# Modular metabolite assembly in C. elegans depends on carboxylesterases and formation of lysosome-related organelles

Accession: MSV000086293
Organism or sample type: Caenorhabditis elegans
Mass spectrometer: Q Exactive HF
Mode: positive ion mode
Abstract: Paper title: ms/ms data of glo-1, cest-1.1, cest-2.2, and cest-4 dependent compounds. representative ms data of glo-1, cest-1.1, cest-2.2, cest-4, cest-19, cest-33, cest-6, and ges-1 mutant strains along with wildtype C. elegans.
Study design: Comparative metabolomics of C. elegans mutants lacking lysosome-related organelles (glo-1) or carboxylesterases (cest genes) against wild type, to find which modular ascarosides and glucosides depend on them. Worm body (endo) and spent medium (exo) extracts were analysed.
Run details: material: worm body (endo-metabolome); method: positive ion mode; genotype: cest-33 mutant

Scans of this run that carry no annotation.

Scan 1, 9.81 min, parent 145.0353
62.9293, 8 / 78.9971, 6 / 84.9584, 5 / 86.0952, 10 / 97.0033, 6 / 99.0397, 4 / 121.9634, 19 / 122.0166, 100 /
145.0352, 8

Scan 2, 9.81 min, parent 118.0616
53.0390, 6 / 58.0655, 82 / 59.0733, 100 / 62.0766, 4 / 72.0809, 10 / 91.0516, 7 / 100.1076, 10 / 118.0616, 62

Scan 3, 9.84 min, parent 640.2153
81.0693, 17 / 86.0951, 5 / 95.0820, 5 / 99.0761, 48 / 105.0289, 100 / 109.0244, 4 / 136.0757, 8 / 141.0910, 11 /
159.1016, 8 / 184.0733, 13 / 194.1037, 14 / 225.0158, 6 / 231.0652, 29 / 389.1595, 6

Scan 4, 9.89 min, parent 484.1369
53.0390, 4 / 81.0329, 5 / 97.0242, 24 / 105.0289, 100 / 107.0444, 4 / 109.0244, 11 / 121.0621, 100 / 122.0574, 19 /
123.0413, 11 / 127.0371, 12 / 138.0914, 39 / 249.0757, 16

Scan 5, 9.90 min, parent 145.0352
62.9294, 6 / 84.9585, 6 / 86.0952, 13 / 97.0034, 6 / 99.0398, 4 / 121.9635, 23 / 122.0166, 100 / 128.1052, 5 /
145.0353, 8

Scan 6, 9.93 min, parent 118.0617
53.0390, 6 / 58.0655, 83 / 59.0733, 100 / 72.0809, 9 / 91.0516, 9 / 95.0457, 4 / 100.1077, 14 / 118.0617, 59

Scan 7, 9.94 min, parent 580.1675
60.0811, 4 / 70.0653, 8 / 72.0809, 8 / 84.0795, 8 / 86.0952, 28 / 97.0242, 4 / 104.1016, 6 / 120.0418, 100 /
124.9979, 8 / 127.0370, 5 / 136.0757, 8 / 138.0550, 21 / 160.0757, 13 / 184.0734, 51 / 219.1128, 6 / 362.0630, 5

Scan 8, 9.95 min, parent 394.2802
56.0499, 6 / 59.0495, 5 / 70.0653, 7 / 81.0694, 4 / 86.0952, 7 / 98.0921, 100 / 156.1384, 6 / 174.1489, 15 /
184.0734, 8 / 202.1437, 18 / 232.1907, 15 / 260.1857, 19 / 394.2801, 85

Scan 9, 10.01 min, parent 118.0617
53.0390, 3 / 58.0655, 33 / 59.0733, 40 / 72.0809, 4 / 91.0516, 17 / 95.0457, 3 / 100.1077, 5 / 118.0617, 100

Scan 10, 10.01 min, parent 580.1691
60.0811, 6 / 70.0653, 15 / 72.0809, 15 / 84.0796, 15 / 86.0952, 54 / 91.0516, 6 / 97.0242, 6 / 100.0713, 8 /
104.1017, 13 / 120.0418, 100 / 120.0782, 9 / 124.9981, 10 / 127.0372, 6 / 136.0759, 8 / 138.0550, 25 / 160.0757, 14 /
184.0734, 92 / 264.0870, 6

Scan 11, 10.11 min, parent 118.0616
53.0390, 9 / 58.0655, 85 / 59.0733, 100 / 72.0809, 10 / 91.0516, 10 / 95.0457, 6 / 100.1077, 10 / 118.0617, 59

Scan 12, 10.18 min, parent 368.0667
56.9652, 9 / 84.9585, 64 / 102.9650, 4 / 184.0734, 4 / 228.0444, 4 / 246.0551, 12 / 258.0550, 9 / 264.0655, 5 /
276.0657, 11 / 299.0453, 7 / 317.0558, 22 / 327.0401, 60 / 335.0662, 19 / 345.0507, 100 / 363.0611, 4 / 368.0667, 13

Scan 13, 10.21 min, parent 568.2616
55.0546, 6 / 67.0545, 6 / 69.0337, 5 / 86.0952, 5 / 95.0457, 9 / 95.0820, 5 / 109.0972, 21 / 113.0555, 5 /
152.0567, 100 / 173.1174, 4 / 184.0734, 10 / 269.1383, 7 / 287.1489, 19

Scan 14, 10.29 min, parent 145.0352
62.9293, 9 / 84.9585, 5 / 86.0952, 10 / 97.0033, 8 / 99.0397, 6 / 121.9635, 27 / 122.0166, 100 / 145.0353, 10

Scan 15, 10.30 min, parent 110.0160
67.0544, 7 / 68.0578, 8 / 77.9988, 18 / 82.0646, 12 / 87.0021, 100 / 92.0468, 4 / 96.0058, 10

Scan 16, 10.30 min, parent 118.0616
53.0390, 7 / 58.0655, 80 / 59.0733, 100 / 72.0809, 9 / 91.0516, 8 / 95.0457, 6 / 100.1077, 15 / 118.0617, 53

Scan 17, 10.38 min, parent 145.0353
62.9293, 9 / 84.9585, 5 / 86.0952, 10 / 97.0034, 7 / 121.9634, 24 / 122.0166, 100 / 145.0353, 7

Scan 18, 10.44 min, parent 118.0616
53.0390, 8 / 58.0655, 82 / 59.0733, 100 / 62.0766, 5 / 72.0809, 9 / 91.0516, 6 / 95.0457, 4 / 100.1076, 10 /
118.0617, 44

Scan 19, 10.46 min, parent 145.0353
62.9293, 6 / 84.9585, 5 / 86.0952, 8 / 97.0034, 7 / 99.0397, 5 / 121.9635, 27 / 122.0166, 100 / 128.1051, 5 /
145.0353, 8

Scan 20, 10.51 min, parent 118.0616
53.0390, 6 / 58.0655, 88 / 59.0733, 100 / 62.0771, 4 / 72.0809, 10 / 91.0515, 5 / 95.0457, 5 / 100.1077, 12 /
118.0617, 41

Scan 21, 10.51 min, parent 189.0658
120.0418, 7 / 129.0428, 79 / 161.0710, 36 / 175.0502, 5 / 189.0659, 100

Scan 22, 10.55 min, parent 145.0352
62.9293, 7 / 71.0493, 4 / 86.0952, 12 / 97.0034, 5 / 99.0397, 4 / 121.9634, 30 / 122.0165, 100 / 145.0351, 12

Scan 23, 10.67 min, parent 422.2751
56.0498, 6 / 59.0494, 4 / 70.0653, 6 / 81.0693, 6 / 98.0921, 100 / 156.1383, 7 / 184.0733, 7 / 202.1437, 41 /
260.1855, 31 / 422.2747, 64

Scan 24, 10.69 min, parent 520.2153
55.0546, 2 / 60.0811, 2 / 70.0653, 5 / 72.0809, 4 / 81.0693, 2 / 84.0796, 5 / 86.0952, 18 / 104.1016, 3 /
120.0782, 3 / 121.0623, 2 / 124.9980, 6 / 136.0756, 2 / 146.9818, 2 / 176.0682, 2 / 184.0733, 35 / 267.1202, 5 /
276.0843, 11 / 520.2151, 100

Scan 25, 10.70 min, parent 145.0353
62.9293, 8 / 78.9970, 5 / 84.9585, 4 / 86.0951, 11 / 97.0033, 8 / 99.0397, 4 / 121.9635, 23 / 122.0166, 100 /
145.0353, 9

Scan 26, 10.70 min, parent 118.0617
53.0390, 8 / 58.0655, 89 / 59.0733, 100 / 72.0809, 9 / 76.9331, 4 / 91.0516, 13 / 95.0457, 5 / 100.1077, 12 /
118.0617, 74

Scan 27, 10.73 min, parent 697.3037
55.0546, 6 / 67.0544, 8 / 69.0336, 5 / 95.0456, 10 / 95.0820, 5 / 97.0241, 5 / 109.0972, 25 / 113.0555, 4 /
120.0629, 11 / 136.0617, 100 / 137.0961, 5 / 162.0409, 72 / 173.1171, 5 / 269.1381, 7 / 281.0992, 73 / 287.1487, 19

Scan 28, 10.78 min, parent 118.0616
53.0390, 6 / 58.0655, 82 / 59.0733, 100 / 62.0768, 5 / 72.0809, 9 / 95.0456, 4 / 100.1077, 10 / 118.0616, 34

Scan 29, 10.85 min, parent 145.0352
62.9293, 9 / 78.9970, 5 / 86.0951, 10 / 97.0033, 9 / 121.9635, 27 / 122.0166, 100 / 145.0353, 9

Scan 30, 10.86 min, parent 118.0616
53.0390, 9 / 58.0655, 82 / 59.0733, 100 / 62.0767, 5 / 72.0809, 10 / 91.0515, 5 / 95.0456, 5 / 100.1076, 11 /
118.0616, 40
